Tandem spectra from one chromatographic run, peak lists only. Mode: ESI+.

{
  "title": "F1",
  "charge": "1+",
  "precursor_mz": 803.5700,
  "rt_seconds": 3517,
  "peaks": [
  {"mz": 184.0747, "I": 1433},
  {"mz": 219.1763, "I": 10000},
  {"mz": 220.1796, "I": 6987},
  {"mz": 221.1825, "I": 1530}
]
}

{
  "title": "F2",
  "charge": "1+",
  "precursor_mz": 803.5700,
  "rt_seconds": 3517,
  "peaks": [
  {"mz": 203.0634, "I": 582},
  {"mz": 204.1279, "I": 455},
  {"mz": 219.1460, "I": 10000},
  {"mz": 220.1381, "I": 8193},
  {"mz": 221.1518, "I": 1929},
  {"mz": 730.3442, "I": 1545},
  {"mz": 785.6981, "I": 1229},
  {"mz": 786.5228, "I": 4758}
]
}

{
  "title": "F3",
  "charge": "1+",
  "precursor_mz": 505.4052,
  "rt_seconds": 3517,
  "peaks": [
  {"mz": 222.0588, "I": 683},
  {"mz": 239.1351, "I": 595},
  {"mz": 250.1945, "I": 554},
  {"mz": 267.2445, "I": 526},
  {"mz": 393.3520, "I": 941},
  {"mz": 433.4571, "I": 1191},
  {"mz": 449.4429, "I": 1464},
  {"mz": 451.7193, "I": 550},
  {"mz": 487.4655, "I": 10000},
  {"mz": 488.3882, "I": 4112}
]
}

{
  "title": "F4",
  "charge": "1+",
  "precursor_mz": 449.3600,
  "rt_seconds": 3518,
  "peaks": [
  {"mz": 85.0896, "I": 3035},
  {"mz": 141.0918, "I": 7461},
  {"mz": 142.1026, "I": 5220},
  {"mz": 143.1646, "I": 1901},
  {"mz": 289.2241, "I": 4255},
  {"mz": 290.1732, "I": 10000},
  {"mz": 291.1166, "I": 9087},
  {"mz": 308.2584, "I": 1659},
  {"mz": 309.1693, "I": 3054},
  {"mz": 431.4601, "I": 3965}
]
}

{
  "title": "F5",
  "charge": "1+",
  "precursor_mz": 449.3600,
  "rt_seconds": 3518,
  "peaks": [
  {"mz": 85.0960, "I": 2771},
  {"mz": 99.1260, "I": 2341},
  {"mz": 141.0699, "I": 8560},
  {"mz": 142.1034, "I": 5161},
  {"mz": 289.2089, "I": 3865},
  {"mz": 290.1411, "I": 10000},
  {"mz": 291.1144, "I": 9253},
  {"mz": 308.1956, "I": 2438},
  {"mz": 309.2166, "I": 2783},
  {"mz": 431.4719, "I": 3408}
]
}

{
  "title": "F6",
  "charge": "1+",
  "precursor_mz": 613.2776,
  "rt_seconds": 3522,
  "peaks": [
  {"mz": 239.1940, "I": 3242},
  {"mz": 327.3746, "I": 603},
  {"mz": 339.9528, "I": 1810},
  {"mz": 500.3824, "I": 1061},
  {"mz": 501.3384, "I": 637},
  {"mz": 555.3987, "I": 1158},
  {"mz": 556.3833, "I": 10000},
  {"mz": 557.3573, "I": 9624},
  {"mz": 595.5104, "I": 1482},
  {"mz": 596.2813, "I": 7925}
]
}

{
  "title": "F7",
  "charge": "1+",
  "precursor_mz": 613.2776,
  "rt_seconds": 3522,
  "peaks": [
  {"mz": 239.2465, "I": 3291},
  {"mz": 327.3083, "I": 491},
  {"mz": 339.9752, "I": 2196},
  {"mz": 500.3545, "I": 818},
  {"mz": 501.3765, "I": 888},
  {"mz": 555.3932, "I": 1055},
  {"mz": 556.3857, "I": 9209},
  {"mz": 557.4043, "I": 9082},
  {"mz": 594.7666, "I": 489},
  {"mz": 596.1933, "I": 10000}
]
}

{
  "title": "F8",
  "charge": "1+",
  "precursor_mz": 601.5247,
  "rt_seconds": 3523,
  "peaks": [
  {"mz": 263.2929, "I": 1700},
  {"mz": 265.2001, "I": 1748},
  {"mz": 289.2581, "I": 1487},
  {"mz": 313.2859, "I": 1495},
  {"mz": 319.2302, "I": 2220},
  {"mz": 345.2915, "I": 6987},
  {"mz": 527.5010, "I": 1771},
  {"mz": 545.3202, "I": 1812},
  {"mz": 583.5715, "I": 2189},
  {"mz": 601.5298, "I": 10000}
]
}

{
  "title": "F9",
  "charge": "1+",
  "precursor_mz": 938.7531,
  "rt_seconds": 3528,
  "peaks": [
  {"mz": 311.3506, "I": 1658},
  {"mz": 356.2141, "I": 1600},
  {"mz": 589.5189, "I": 1452},
  {"mz": 656.8513, "I": 2810},
  {"mz": 720.5873, "I": 10000},
  {"mz": 882.6071, "I": 1368},
  {"mz": 883.7393, "I": 1324},
  {"mz": 896.7188, "I": 1848},
  {"mz": 920.7638, "I": 4002},
  {"mz": 921.6245, "I": 7412}
]
}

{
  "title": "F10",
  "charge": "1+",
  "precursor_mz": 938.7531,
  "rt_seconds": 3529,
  "peaks": [
  {"mz": 317.2089, "I": 1464},
  {"mz": 554.3509, "I": 898},
  {"mz": 720.7783, "I": 1102},
  {"mz": 808.4993, "I": 961},
  {"mz": 882.7468, "I": 3987},
  {"mz": 903.9700, "I": 1399},
  {"mz": 920.7510, "I": 1467},
  {"mz": 921.7628, "I": 4526},
  {"mz": 922.6677, "I": 3359},
  {"mz": 938.7579, "I": 10000}
]
}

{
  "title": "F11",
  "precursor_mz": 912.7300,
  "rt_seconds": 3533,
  "peaks": [
  {"mz": 455.4433, "I": 3319},
  {"mz": 651.6510, "I": 3998},
  {"mz": 652.6760, "I": 10000},
  {"mz": 678.5576, "I": 3144},
  {"mz": 706.4420, "I": 4656},
  {"mz": 743.4462, "I": 2954},
  {"mz": 783.5253, "I": 3062},
  {"mz": 838.3492, "I": 4222},
  {"mz": 856.5902, "I": 2950},
  {"mz": 894.6130, "I": 6908}
]
}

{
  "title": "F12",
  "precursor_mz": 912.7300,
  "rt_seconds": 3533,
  "peaks": [
  {"mz": 184.0169, "I": 1559},
  {"mz": 368.4265, "I": 1322},
  {"mz": 466.2681, "I": 1820},
  {"mz": 591.6135, "I": 1702},
  {"mz": 620.6251, "I": 1477},
  {"mz": 652.7581, "I": 5737},
  {"mz": 756.7936, "I": 1219},
  {"mz": 834.8381, "I": 1182},
  {"mz": 894.6283, "I": 4075},
  {"mz": 912.7347, "I": 10000}
]
}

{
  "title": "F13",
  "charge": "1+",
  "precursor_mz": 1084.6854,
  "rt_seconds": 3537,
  "peaks": [
  {"mz": 577.7050, "I": 720},
  {"mz": 785.4648, "I": 714},
  {"mz": 941.6667, "I": 806},
  {"mz": 972.5565, "I": 862},
  {"mz": 1008.7302, "I": 655},
  {"mz": 1011.6626, "I": 5303},
  {"mz": 1028.6475, "I": 3757},
  {"mz": 1049.0360, "I": 823},
  {"mz": 1054.8594, "I": 816},
  {"mz": 1067.6353, "I": 10000}
]
}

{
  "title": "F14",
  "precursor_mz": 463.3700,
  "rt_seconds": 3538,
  "peaks": [
  {"mz": 85.1189, "I": 2084},
  {"mz": 141.0799, "I": 2581},
  {"mz": 142.1074, "I": 2695},
  {"mz": 290.2170, "I": 3501},
  {"mz": 291.1716, "I": 3022},
  {"mz": 304.1948, "I": 2659},
  {"mz": 305.2621, "I": 3645},
  {"mz": 351.1461, "I": 3394},
  {"mz": 445.4319, "I": 10000},
  {"mz": 446.2276, "I": 2727}
]
}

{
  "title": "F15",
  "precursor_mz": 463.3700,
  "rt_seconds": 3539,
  "peaks": [
  {"mz": 141.0495, "I": 2971},
  {"mz": 155.0859, "I": 2029},
  {"mz": 290.1365, "I": 3740},
  {"mz": 291.1617, "I": 3054},
  {"mz": 304.1544, "I": 2159},
  {"mz": 305.1781, "I": 3328},
  {"mz": 323.1925, "I": 1984},
  {"mz": 351.2189, "I": 3428},
  {"mz": 445.4349, "I": 10000},
  {"mz": 446.1977, "I": 2717}
]
}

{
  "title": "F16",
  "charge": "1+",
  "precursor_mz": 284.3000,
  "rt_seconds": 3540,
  "peaks": [
  {"mz": 158.1846, "I": 1068},
  {"mz": 214.2170, "I": 487},
  {"mz": 247.2199, "I": 584},
  {"mz": 249.2924, "I": 4736},
  {"mz": 256.3162, "I": 1356},
  {"mz": 266.2475, "I": 5195},
  {"mz": 267.2796, "I": 10000},
  {"mz": 284.2975, "I": 6548}
]
}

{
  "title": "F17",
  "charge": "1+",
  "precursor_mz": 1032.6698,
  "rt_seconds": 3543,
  "peaks": [
  {"mz": 761.6910, "I": 4770},
  {"mz": 762.7247, "I": 4650},
  {"mz": 855.6978, "I": 4770},
  {"mz": 899.7985, "I": 6898},
  {"mz": 946.1764, "I": 5573},
  {"mz": 955.5302, "I": 4906},
  {"mz": 977.1709, "I": 7274},
  {"mz": 979.5911, "I": 4500},
  {"mz": 1012.8915, "I": 4887},
  {"mz": 1014.8744, "I": 10000}
]
}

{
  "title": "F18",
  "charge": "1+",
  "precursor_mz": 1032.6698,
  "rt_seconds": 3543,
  "peaks": [
  {"mz": 492.1903, "I": 3437},
  {"mz": 555.3651, "I": 4117},
  {"mz": 703.8181, "I": 3974},
  {"mz": 725.0197, "I": 4185},
  {"mz": 828.3262, "I": 3274},
  {"mz": 853.5117, "I": 3504},
  {"mz": 976.9282, "I": 10000},
  {"mz": 997.0774, "I": 6380},
  {"mz": 1014.7831, "I": 5457},
  {"mz": 1015.9174, "I": 3429}
]
}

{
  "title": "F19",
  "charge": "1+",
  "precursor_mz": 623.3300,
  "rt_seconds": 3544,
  "peaks": [
  {"mz": 117.0111, "I": 10000},
  {"mz": 147.0219, "I": 1509},
  {"mz": 165.0327, "I": 1849},
  {"mz": 215.0852, "I": 1593},
  {"mz": 353.1908, "I": 2903},
  {"mz": 361.0998, "I": 5166},
  {"mz": 387.1523, "I": 2339},
  {"mz": 417.1627, "I": 9146},
  {"mz": 434.1610, "I": 1516},
  {"mz": 623.3234, "I": 5342}
]
}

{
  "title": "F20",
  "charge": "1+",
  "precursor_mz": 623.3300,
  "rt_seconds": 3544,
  "peaks": [
  {"mz": 361.1015, "I": 1578},
  {"mz": 417.1368, "I": 10000},
  {"mz": 567.2479, "I": 933}
]
}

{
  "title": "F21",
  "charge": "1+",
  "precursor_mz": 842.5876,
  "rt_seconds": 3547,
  "peaks": [
  {"mz": 184.0270, "I": 3533},
  {"mz": 559.7579, "I": 825},
  {"mz": 635.4752, "I": 955},
  {"mz": 657.7247, "I": 1581},
  {"mz": 701.7104, "I": 1754},
  {"mz": 740.4749, "I": 1223},
  {"mz": 787.2587, "I": 10000},
  {"mz": 807.7595, "I": 3157},
  {"mz": 824.5057, "I": 2673},
  {"mz": 825.6448, "I": 2494}
]
}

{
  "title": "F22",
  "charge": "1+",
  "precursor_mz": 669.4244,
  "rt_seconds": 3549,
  "peaks": [
  {"mz": 283.2104, "I": 1580},
  {"mz": 295.3215, "I": 5190},
  {"mz": 311.3143, "I": 1066},
  {"mz": 340.0272, "I": 2725},
  {"mz": 611.3649, "I": 3416},
  {"mz": 613.5102, "I": 1541},
  {"mz": 624.4183, "I": 2502},
  {"mz": 650.6304, "I": 1677},
  {"mz": 651.7244, "I": 7578},
  {"mz": 652.5653, "I": 10000}
]
}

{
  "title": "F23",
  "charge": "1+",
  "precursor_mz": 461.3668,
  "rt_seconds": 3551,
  "peaks": [
  {"mz": 83.1094, "I": 865},
  {"mz": 85.1184, "I": 3567},
  {"mz": 99.0779, "I": 4170},
  {"mz": 141.0916, "I": 7188},
  {"mz": 149.0112, "I": 1008},
  {"mz": 155.1286, "I": 5283},
  {"mz": 289.1229, "I": 10000},
  {"mz": 303.0684, "I": 8213},
  {"mz": 307.2075, "I": 4089},
  {"mz": 321.2908, "I": 3032}
]
}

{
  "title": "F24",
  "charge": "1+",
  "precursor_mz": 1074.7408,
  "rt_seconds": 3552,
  "peaks": [
  {"mz": 498.5337, "I": 8228},
  {"mz": 602.5287, "I": 2935},
  {"mz": 829.5105, "I": 2896},
  {"mz": 830.6558, "I": 3337},
  {"mz": 968.6738, "I": 5459},
  {"mz": 989.6251, "I": 3035},
  {"mz": 1018.6409, "I": 4929},
  {"mz": 1040.0667, "I": 4121},
  {"mz": 1056.8259, "I": 10000},
  {"mz": 1057.8147, "I": 3333}
]
}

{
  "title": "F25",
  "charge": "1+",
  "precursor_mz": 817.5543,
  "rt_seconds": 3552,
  "peaks": [
  {"mz": 163.1127, "I": 494},
  {"mz": 184.0751, "I": 10000},
  {"mz": 185.0792, "I": 1140},
  {"mz": 219.1762, "I": 5215},
  {"mz": 326.3299, "I": 589}
]
}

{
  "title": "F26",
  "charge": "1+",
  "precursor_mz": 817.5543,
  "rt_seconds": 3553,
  "peaks": [
  {"mz": 184.0140, "I": 1432},
  {"mz": 219.1278, "I": 5742},
  {"mz": 470.1701, "I": 2076},
  {"mz": 526.2689, "I": 2896},
  {"mz": 582.4634, "I": 1091},
  {"mz": 632.3628, "I": 3381},
  {"mz": 688.3533, "I": 10000},
  {"mz": 744.3412, "I": 3835},
  {"mz": 761.5179, "I": 1943},
  {"mz": 772.4598, "I": 2438}
]
}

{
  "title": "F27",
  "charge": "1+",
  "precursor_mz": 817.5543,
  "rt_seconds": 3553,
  "peaks": [
  {"mz": 183.9925, "I": 1277},
  {"mz": 219.1284, "I": 5908},
  {"mz": 470.2174, "I": 2089},
  {"mz": 526.2701, "I": 2487},
  {"mz": 576.2374, "I": 1816},
  {"mz": 632.3548, "I": 3560},
  {"mz": 688.3613, "I": 10000},
  {"mz": 744.4401, "I": 3652},
  {"mz": 761.4833, "I": 2244},
  {"mz": 772.3895, "I": 2148}
]
}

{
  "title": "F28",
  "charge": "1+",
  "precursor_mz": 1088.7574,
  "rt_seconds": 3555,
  "peaks": [
  {"mz": 314.3728, "I": 2785},
  {"mz": 477.4306, "I": 2762},
  {"mz": 777.6229, "I": 3089},
  {"mz": 939.8356, "I": 3204},
  {"mz": 1007.4447, "I": 2638},
  {"mz": 1011.5123, "I": 2734},
  {"mz": 1032.8827, "I": 3755},
  {"mz": 1070.0052, "I": 3902},
  {"mz": 1071.0493, "I": 10000},
  {"mz": 1071.9760, "I": 6881}
]
}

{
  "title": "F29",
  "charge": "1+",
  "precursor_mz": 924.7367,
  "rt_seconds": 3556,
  "peaks": [
  {"mz": 284.2261, "I": 2002},
  {"mz": 299.0054, "I": 2927},
  {"mz": 311.3083, "I": 2505},
  {"mz": 706.5420, "I": 2856},
  {"mz": 707.7323, "I": 2627},
  {"mz": 735.7714, "I": 4778},
  {"mz": 821.8392, "I": 2013},
  {"mz": 868.6697, "I": 4275},
  {"mz": 903.7727, "I": 4465},
  {"mz": 906.7603, "I": 10000}
]
}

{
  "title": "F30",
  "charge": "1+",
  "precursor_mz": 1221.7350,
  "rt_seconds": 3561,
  "peaks": [
  {"mz": 443.1801, "I": 707},
  {"mz": 499.2448, "I": 10000},
  {"mz": 555.3073, "I": 6035},
  {"mz": 611.3712, "I": 1525}
]
}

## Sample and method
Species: Mus musculus
Acquired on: LTQ Orbitrap Velos
Preparation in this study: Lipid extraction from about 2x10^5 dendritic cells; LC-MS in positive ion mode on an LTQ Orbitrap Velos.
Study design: Lipidomics of mouse dendritic cells infected with wild-type West Nile virus (NY strain), compared with mock-inoculated and untreated cells. Cells were sampled over a time course from 0 to 24 hours with two biological replicates per condition.
Method: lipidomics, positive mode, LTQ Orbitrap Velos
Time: 12 h
Treatment: mock inoculum
Material: dendritic cells
Title: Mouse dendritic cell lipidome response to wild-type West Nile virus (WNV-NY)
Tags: omics, proteomics, West Nile virus
Accession: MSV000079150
